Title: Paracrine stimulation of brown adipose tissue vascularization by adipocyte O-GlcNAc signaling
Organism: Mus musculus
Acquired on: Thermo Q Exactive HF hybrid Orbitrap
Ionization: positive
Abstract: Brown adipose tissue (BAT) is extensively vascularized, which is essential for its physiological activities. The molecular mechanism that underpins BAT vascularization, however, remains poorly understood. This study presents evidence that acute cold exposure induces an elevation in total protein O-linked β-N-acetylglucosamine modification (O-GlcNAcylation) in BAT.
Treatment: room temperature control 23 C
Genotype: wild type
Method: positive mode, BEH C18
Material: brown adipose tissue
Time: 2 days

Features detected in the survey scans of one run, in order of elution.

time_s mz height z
603 267.2683 2.0e6 1
603 378.2893 1.5e6 2
603 393.2975 8.4e5 -
604 132.9584 3.9e6 -
604 443.2682 1.3e6 -
604 237.1612 8.0e5 -
604 459.2405 7.8e5 -
604 199.1353 5.6e5 -
604 427.2906 3.9e5 -
605 336.3260 3.3e6 1
605 363.1981 2.2e6 1
605 347.2256 2.0e6 1
605 362.2011 7.4e5 -
605 353.2426 5.7e5 -
605 331.2481 5.4e5 -
605 309.2787 4.2e5 -
606 358.3080 2.2e6 -
606 351.2890 5.2e5 -
606 489.3134 4.8e5 -
606 376.3209 4.3e5 -
606 511.2953 3.0e5 -
607 552.4036 3.3e5 -
607 256.2272 5.2e5 -
608 317.2450 3.7e5 -
608 298.3104 3.2e5 -
609 125.9864 9.1e5 -
609 436.3212 2.6e6 1
609 335.2258 1.0e6 -
609 351.1982 6.2e5 -
609 324.3260 4.0e5 -
610 98.0966 4.7e5 -
610 327.3369 3.3e5 -
612 643.5276 6.1e5 1
613 298.3104 2.0e6 1
613 320.2923 7.5e5 -
614 134.9966 1.2e6 -
614 125.9864 1.0e6 -
614 357.3839 3.0e5 -
615 128.0707 3.2e5 -
616 278.2454 1.2e6 1
616 323.2256 3.2e6 1
616 355.2519 1.3e6 1
616 371.2242 1.3e6 1
616 339.1980 8.9e5 -
616 169.1202 8.7e5 1
616 210.1103 7.7e5 -
616 329.2426 7.0e5 -
616 380.2246 6.3e5 -
616 241.1775 5.8e5 -
616 370.2274 5.0e5 -
616 338.2012 4.9e5 -
616 341.2362 4.8e5 -
616 371.3006 4.8e5 -
616 140.0684 4.7e5 -
616 369.2311 4.2e5 -
616 341.1983 4.2e5 -
616 350.2819 3.2e5 -
617 499.2754 3.2e6 1
617 494.3200 2.6e6 1
617 649.6608 4.0e5 -
617 253.1410 3.8e5 -
617 419.3157 3.5e5 -
618 477.2933 1.0e6 1
618 224.1858 8.8e5 1
618 522.3515 4.1e5 -
618 220.1545 6.2e5 -
618 339.3400 4.8e5 -
618 226.6744 3.7e5 -
618 814.6277 3.5e5 -
619 349.2413 2.6e6 1
619 383.3995 2.1e6 1
619 697.6581 1.9e6 1
619 365.2136 1.9e6 1
619 376.2976 1.5e6 1
619 422.2943 9.4e5 1
619 84.5840 8.4e5 -
619 364.2167 7.7e5 -
619 84.5848 6.2e5 -
619 344.3497 6.1e5 -
619 619.6136 6.0e5 1
619 321.3150 5.9e5 -
619 365.2900 5.1e5 -
619 158.0967 4.7e5 -
619 90.0795 4.7e5 -
619 438.2665 4.2e5 -
619 355.2584 4.2e5 -
619 369.3838 4.1e5 -
619 90.0804 3.4e5 -
619 311.2945 3.0e5 -
619 100.1122 2.6e6 -
619 188.6482 4.2e5 -
620 409.3289 1.7e6 1
620 163.1331 6.0e5 -
620 387.3469 3.0e5 -
621 647.4592 3.6e5 1
622 379.3183 4.1e5 -
622 184.9858 3.8e5 -
622 86.0966 3.1e5 -
623 125.9864 1.0e6 -
624 171.0994 3.2e5 -
